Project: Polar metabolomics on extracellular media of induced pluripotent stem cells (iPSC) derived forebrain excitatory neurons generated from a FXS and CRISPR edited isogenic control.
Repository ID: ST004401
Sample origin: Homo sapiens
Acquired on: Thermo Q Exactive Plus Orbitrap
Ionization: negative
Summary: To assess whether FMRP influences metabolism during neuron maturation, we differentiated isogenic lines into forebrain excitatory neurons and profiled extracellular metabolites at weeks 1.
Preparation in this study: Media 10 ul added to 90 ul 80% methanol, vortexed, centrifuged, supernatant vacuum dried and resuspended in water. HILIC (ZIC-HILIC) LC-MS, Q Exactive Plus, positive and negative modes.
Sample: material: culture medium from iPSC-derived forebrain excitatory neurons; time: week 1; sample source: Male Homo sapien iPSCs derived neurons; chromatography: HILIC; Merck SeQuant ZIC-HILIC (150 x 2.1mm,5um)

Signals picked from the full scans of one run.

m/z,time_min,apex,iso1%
172.062,14.23,2.2e5,-
202.073,14.23,2.1e5,-
146.035,14.23,2.1e5,-
119.024,14.23,2.1e5,-
116.024,14.23,1.7e5,-
214.073,14.23,1.6e5,-
184.062,14.23,1.4e5,-
158.046,14.23,1.4e5,-
228.089,14.23,1.4e5,-
174.066,14.23,1.3e5,-
117.019,14.23,1.2e5,-
89.013,14.23,1.2e5,-
210.078,14.23,1.2e5,-
188.057,14.23,1.1e5,-
174.078,14.23,1.1e5,-
158.035,14.23,1.0e5,-
169.051,14.23,9.8e4,-
176.046,14.23,9.6e4,-
159.030,14.23,9.5e4,-
199.062,14.23,9.4e4,-
200.057,14.23,9.3e4,-
155.035,14.23,9.2e4,-
156.056,14.23,9.1e4,-
172.051,14.23,8.9e4,-
211.073,14.23,8.7e4,-
142.040,14.23,7.7e4,-
182.046,14.23,7.3e4,-
232.084,14.23,7.3e4,-
241.084,14.23,7.1e4,-
217.073,14.23,6.8e4,-
170.046,14.23,6.5e4,-
224.094,14.23,6.5e4,-
115.029,14.23,6.1e4,-
229.084,14.23,6.0e4,-
117.045,14.23,6.0e4,-
190.062,14.23,5.9e4,-
147.055,14.23,5.9e4,-
188.093,14.23,5.6e4,-
242.105,14.23,5.5e4,-
144.019,14.23,5.3e4,-
212.057,14.23,5.2e4,-
269.116,14.23,4.9e4,-
229.073,14.23,4.1e4,-
256.084,14.23,3.9e4,-
227.105,14.23,3.8e4,-
197.057,14.23,3.6e4,-
112.984,14.23,3.4e4,-
188.082,14.23,3.2e4,-
266.116,14.23,3.2e4,-
249.089,14.23,3.1e4,-
122.071,14.23,3.1e4,-
254.105,14.23,3.1e4,-
149.082,14.23,3.1e4,-
91.930,14.23,3.0e4,-
116.906,14.28,2.1e5,-
222.078,14.28,3.2e4,-
160.051,14.30,2.1e5,-
135.055,14.30,1.3e5,-
152.046,14.30,1.3e5,-
196.062,14.30,1.0e5,-
134.071,14.30,8.6e4,-
160.062,14.30,8.4e4,-
162.078,14.30,7.9e4,-
185.046,14.30,7.6e4,-
135.067,14.30,7.4e4,-
199.073,14.30,6.9e4,-
151.061,14.30,6.9e4,-
149.035,14.30,6.4e4,-
165.077,14.30,6.1e4,-
162.030,14.30,6.0e4,-
176.082,14.30,5.8e4,-
176.057,14.30,5.6e4,-
230.068,14.30,5.3e4,-
239.105,14.30,5.2e4,-
215.093,14.30,5.1e4,-
189.041,14.30,4.7e4,-
267.100,14.30,4.5e4,-
201.089,14.30,4.5e4,-
126.030,14.30,4.0e4,-
215.068,14.30,3.8e4,-
123.030,14.30,3.8e4,-
206.068,14.30,3.7e4,-
257.116,14.30,3.7e4,-
172.070,14.30,3.6e4,-
207.088,14.30,3.5e4,-
227.093,14.30,3.4e4,-
126.019,14.30,3.3e4,-
294.111,14.30,3.3e4,-
178.073,14.30,3.3e4,-
182.056,14.30,3.3e4,-
231.100,14.30,3.2e4,-
233.068,14.30,3.0e4,-
118.926,14.32,1.2e5,-
117.020,14.32,1.2e5,-
79.029,14.32,8.1e4,-
137.046,14.32,6.7e4,-
244.084,14.32,5.2e4,-
149.054,14.32,4.6e4,-
153.030,14.32,4.4e4,-
119.034,14.32,4.4e4,-
76.003,14.32,4.3e4,-
115.014,14.32,4.2e4,-
84.019,14.32,3.8e4,-
164.057,14.32,3.6e4,-
141.066,14.32,3.6e4,-
163.050,14.32,3.6e4,-
187.081,14.32,3.6e4,-
108.032,14.32,3.5e4,-
91.021,14.45,1.3e5,-
76.990,14.45,3.8e4,-
74.992,14.47,1.9e5,-
134.046,14.52,1.9e5,-
115.029,14.52,3.3e4,-
163.039,14.54,3.3e4,-
215.093,14.59,4.9e4,-
128.034,14.62,2.0e5,-
134.071,14.62,6.2e4,-
116.931,14.62,3.2e4,-
165.019,14.62,3.1e4,-
160.892,14.62,3.1e4,-
74.992,14.66,2.0e5,-
116.923,14.69,3.8e4,-
121.028,14.71,2.0e5,-
94.992,14.74,2.2e5,-
93.000,14.74,3.1e4,-
156.894,14.74,3.1e4,-
155.045,14.74,3.0e4,-
116.931,14.76,3.3e4,-
81.044,14.81,1.6e5,-
128.071,14.81,4.0e4,-
199.133,14.81,3.5e4,-
185.118,14.83,3.5e4,-
114.933,14.86,2.5e5,-
116.923,14.86,3.8e4,-
121.028,14.91,1.8e5,10
111.019,14.93,2.1e5,-
81.044,14.93,1.6e5,-
83.013,14.93,3.8e4,-
159.893,14.93,3.7e4,-
116.923,14.95,4.4e4,-
126.935,15.00,2.7e5,-
111.019,15.00,2.6e5,-
134.071,15.03,4.7e4,-
211.073,15.03,4.6e4,-
108.032,15.03,3.3e4,-
212.057,15.03,3.3e4,-
74.992,15.05,2.0e5,-
91.930,15.05,3.1e4,-
117.019,15.10,1.1e5,-
269.116,15.10,3.9e4,-
199.133,15.10,3.5e4,-
222.078,15.10,3.4e4,-
164.890,15.10,3.4e4,-
131.043,15.10,3.4e4,-
259.095,15.10,3.3e4,-
136.039,15.10,3.2e4,-
242.068,15.10,3.2e4,-
160.070,15.10,3.0e4,-
91.039,15.12,4.2e4,-
220.101,15.17,3.4e4,-
126.030,15.17,3.3e4,-
135.894,15.20,3.6e4,-
116.932,15.20,3.5e4,-
163.039,15.22,3.4e4,-
117.020,15.24,1.4e5,-
94.040,15.24,4.4e4,-
187.073,15.24,3.5e4,-
155.045,15.24,3.4e4,-
241.084,15.27,7.0e4,-
232.084,15.27,6.4e4,-
147.055,15.27,5.8e4,-
146.046,15.27,4.9e4,-
172.070,15.27,4.6e4,-
144.019,15.27,4.5e4,-
182.046,15.27,4.5e4,-
192.077,15.27,4.3e4,-
122.071,15.27,4.2e4,-
258.100,15.27,4.1e4,-
178.073,15.27,4.0e4,-
119.043,15.27,3.9e4,-
186.067,15.27,3.7e4,-
119.035,15.27,3.6e4,-
215.057,15.27,3.2e4,-
217.084,15.27,3.1e4,-
218.104,15.29,4.6e4,-
188.093,15.29,4.1e4,-
197.083,15.29,3.9e4,-
164.065,15.29,3.7e4,-
215.068,15.29,3.1e4,-
117.019,15.32,1.5e5,-
143.035,15.32,7.4e4,-
243.100,15.32,6.8e4,-
230.068,15.32,6.1e4,-
197.057,15.32,4.2e4,-
256.084,15.32,3.9e4,-
149.082,15.32,3.7e4,-
206.068,15.32,3.5e4,-
231.089,15.32,3.4e4,-
221.068,15.32,3.1e4,-
234.100,15.32,3.1e4,-
176.065,15.32,3.0e4,-
170.046,15.34,6.0e4,-
116.923,15.37,3.8e4,-
196.910,15.37,3.6e4,-
94.992,15.39,2.7e5,-
79.029,15.39,5.2e4,-
123.030,15.39,4.3e4,-
126.019,15.39,3.5e4,-
134.046,15.44,1.8e5,-
117.020,15.44,1.1e5,-
118.004,15.44,6.4e4,-
115.014,15.44,3.7e4,-
172.051,15.46,7.3e4,-
215.093,15.46,5.5e4,-
153.030,15.46,5.0e4,-
163.050,15.46,4.5e4,-
182.056,15.46,4.1e4,-
165.091,15.46,3.8e4,-
174.041,15.46,3.8e4,-
201.089,15.46,3.3e4,-
294.111,15.46,3.1e4,-
94.003,15.51,1.3e5,-
116.932,15.51,3.6e4,-
144.066,15.51,3.4e4,-
72.992,15.54,3.5e4,-
116.924,15.56,3.2e4,-
172.885,15.58,3.1e4,-
80.964,15.61,2.8e5,-
75.993,15.61,4.4e4,-
108.032,15.61,3.3e4,-
146.046,15.61,3.2e4,-
220.101,15.61,3.1e4,-
76.990,15.68,3.9e4,-
116.932,15.70,3.6e4,-
134.046,15.73,2.5e5,-
200.173,15.73,4.1e4,-
199.133,15.73,3.4e4,-
165.091,15.73,3.4e4,-
121.028,15.75,2.2e5,-
117.019,15.75,1.1e5,-
134.071,15.75,9.7e4,-
115.014,15.75,4.7e4,-
149.082,15.75,3.6e4,-
139.014,15.75,3.2e4,-
218.104,15.75,3.2e4,-
163.039,15.75,3.1e4,-
109.003,15.75,3.1e4,-
340.796,15.75,3.1e4,-
115.029,15.78,5.1e4,-
189.041,15.78,4.6e4,-
155.045,15.78,4.5e4,-
146.046,15.78,4.5e4,-
123.038,15.78,4.5e4,-
97.003,15.78,4.4e4,-
135.038,15.78,3.8e4,-
119.035,15.78,3.8e4,-
174.041,15.78,3.6e4,-
163.050,15.78,3.6e4,-
156.908,15.78,3.5e4,-
206.068,15.78,3.3e4,-
158.054,15.78,3.2e4,-
238.084,15.78,3.2e4,-
187.097,15.78,3.0e4,-
215.057,15.85,3.4e4,-
104.024,15.87,6.3e4,-
72.992,15.87,3.5e4,-
115.014,15.87,3.5e4,-
116.931,15.87,3.4e4,-
92.928,15.87,3.3e4,-
164.890,15.87,3.2e4,-
97.003,15.90,3.9e4,-
132.983,15.95,4.7e4,-
227.106,15.95,3.3e4,-
112.984,15.95,3.3e4,-
134.046,15.97,2.1e5,-
119.035,15.97,5.0e4,-
197.082,15.97,3.8e4,-
176.941,15.97,3.6e4,-
125.023,16.02,3.2e4,-
72.008,16.04,4.3e4,-
145.097,16.04,3.2e4,-
84.027,16.04,3.2e4,-
194.056,16.07,4.4e4,-
146.046,16.09,5.8e4,-
189.041,16.09,5.6e4,-
186.067,16.09,4.9e4,-
119.043,16.09,4.5e4,-
141.066,16.09,4.4e4,-
206.068,16.09,3.8e4,-
280.096,16.09,3.3e4,-
172.970,16.09,3.2e4,-
131.043,16.09,3.0e4,-
168.077,16.09,3.0e4,-
94.003,16.12,1.6e5,-
117.020,16.12,1.5e5,-
156.894,16.12,4.4e4,-
132.030,16.12,3.8e4,-
185.118,16.14,3.5e4,-
149.082,16.14,3.4e4,-
147.030,16.16,1.4e5,-
225.089,16.16,1.2e5,-
143.035,16.16,8.9e4,-
232.084,16.16,8.3e4,-
240.089,16.16,7.3e4,-
230.068,16.16,5.9e4,-
223.074,16.16,5.9e4,-
267.100,16.16,5.7e4,-
158.054,16.16,5.4e4,-
174.041,16.16,5.4e4,-
115.014,16.16,4.9e4,-
180.041,16.16,4.9e4,-
220.084,16.16,4.9e4,-
182.056,16.16,4.8e4,-
252.100,16.16,4.7e4,-
122.071,16.16,4.5e4,-
188.093,16.16,4.4e4,-
222.078,16.16,4.1e4,-
178.073,16.16,4.1e4,-
242.068,16.16,4.0e4,-
221.068,16.16,3.9e4,-
176.065,16.16,3.8e4,-
264.101,16.16,3.6e4,-
187.098,16.16,3.5e4,-
226.085,16.16,3.5e4,-
238.085,16.16,3.3e4,-
123.066,16.16,3.2e4,-
164.939,16.19,3.7e4,-
117.019,16.26,1.3e5,-
115.050,16.26,4.3e4,-
165.091,16.26,3.8e4,-
172.885,16.29,3.0e4,-
187.098,16.36,3.1e4,-
117.020,16.38,1.4e5,-
163.039,16.41,3.0e4,-
95.060,16.43,3.3e4,-
